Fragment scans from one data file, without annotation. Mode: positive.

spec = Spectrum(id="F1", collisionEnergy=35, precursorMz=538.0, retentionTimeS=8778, x=np.array([221.2,281.1,282.2,283.0,298.8,299.9,300.8,415.0,416.1,417.1,520.0,521.0]), y=np.array([21,278,254,148,453,372,164,30,67,36,999,415]))

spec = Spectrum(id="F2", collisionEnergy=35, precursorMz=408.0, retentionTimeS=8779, x=np.array([304.4,317.8,318.8,320.3,335.0,335.7,336.9,338.8,347.5,349.2,351.7,355.0,363.0,363.9,365.0,366.0,367.0,379.8,384.0,389.2,390.1,407.7]), y=np.array([53,999,445,50,69,394,78,48,57,44,44,68,68,47,68,90,64,98,81,74,212,301]))

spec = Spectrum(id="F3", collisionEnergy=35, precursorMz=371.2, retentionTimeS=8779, x=np.array([128.9,147.0,258.9,347.7,353.2,355.2,370.8]), y=np.array([30,30,44,30,26,999,53]))

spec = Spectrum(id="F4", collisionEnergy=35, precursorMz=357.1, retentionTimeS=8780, x=np.array([132.9,226.9,244.8,267.1,269.1,271.1,283.3,284.9,285.9,286.8,292.9,294.7,297.0,300.4,312.9,314.9,315.9,329.0,331.0,333.1,333.8,339.0]), y=np.array([77,77,73,160,309,152,73,240,134,999,91,85,145,68,208,106,313,84,81,70,218,531]))

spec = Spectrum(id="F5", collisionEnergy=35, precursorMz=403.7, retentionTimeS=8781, x=np.array([248.2,276.2,288.0,313.2,315.1,330.3,331.2,343.2,344.2,357.7,358.9,360.1,361.2,362.1,362.9,379.2,379.9,380.8,385.0,386.1,388.3,403.7]), y=np.array([196,233,221,268,245,430,328,437,250,246,214,258,260,687,278,264,536,300,928,999,230,527]))

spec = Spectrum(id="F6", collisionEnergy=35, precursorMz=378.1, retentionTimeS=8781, x=np.array([248.0,266.0,290.0,304.0,305.9,315.9,318.2,319.2,321.9,333.1,333.9,334.9,335.9,336.9,349.9,351.6,354.6,359.3,360.0,362.9,365.7,377.8]), y=np.array([231,183,101,136,141,111,108,171,999,308,524,241,109,233,190,185,253,106,489,103,113,418]))

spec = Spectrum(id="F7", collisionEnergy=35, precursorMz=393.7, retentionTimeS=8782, x=np.array([148.9,149.8,150.9,275.1,278.7,279.8,281.0,290.3,302.8,317.0,319.3,337.0,348.2,349.5,352.1,364.7,365.9,369.8,375.1,376.3,378.8,393.9]), y=np.array([336,425,209,263,227,226,514,600,449,339,254,773,313,282,688,266,218,326,999,271,233,455]))

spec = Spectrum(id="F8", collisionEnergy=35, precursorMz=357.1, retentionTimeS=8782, x=np.array([114.9,213.1,267.0,269.1,271.1,280.8,285.1,285.9,286.9,294.8,297.0,312.5,313.1,314.6,316.0,328.9,333.8,338.4,339.0,341.3,346.8,356.8]), y=np.array([79,52,75,187,61,51,180,99,647,53,107,82,47,63,257,100,194,54,351,86,45,999]))

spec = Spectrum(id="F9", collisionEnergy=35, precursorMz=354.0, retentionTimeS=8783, x=np.array([264.2,279.8,282.3,283.1,291.9,297.2,309.7,310.8,311.9,312.9,325.9,326.9,327.9,328.6,329.8,330.8,335.2,336.0,344.8,345.7,348.8,353.9]), y=np.array([126,134,112,354,119,133,563,310,173,261,260,158,198,200,133,270,119,508,261,171,112,999]))

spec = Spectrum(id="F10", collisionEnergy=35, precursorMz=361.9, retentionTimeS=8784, x=np.array([245.0,246.1,273.0,287.0,288.0,289.1,290.0,301.1,302.2,304.2,316.9,317.8,318.8,320.0,333.8,335.8,337.7,338.8,343.4,344.2,352.5,361.8]), y=np.array([402,165,170,219,424,235,517,197,339,210,396,999,330,380,338,185,246,264,384,503,167,567]))

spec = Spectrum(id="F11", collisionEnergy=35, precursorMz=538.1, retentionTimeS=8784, x=np.array([221.1,222.0,238.8,281.0,282.0,283.0,298.8,299.7,300.8,415.2,416.0,417.3,519.9,520.9]), y=np.array([25,21,22,305,283,145,419,344,205,32,59,56,999,495]))

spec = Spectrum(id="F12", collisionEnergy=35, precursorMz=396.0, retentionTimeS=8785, x=np.array([148.8,264.2,277.3,278.0,280.0,306.1,320.0,321.2,321.9,322.8,335.9,339.2,340.0,352.2,353.0,354.2,355.0,371.8,372.7,377.3,378.2,396.0]), y=np.array([50,50,73,491,48,63,41,77,999,48,96,155,731,68,66,364,220,62,85,76,187,42]))
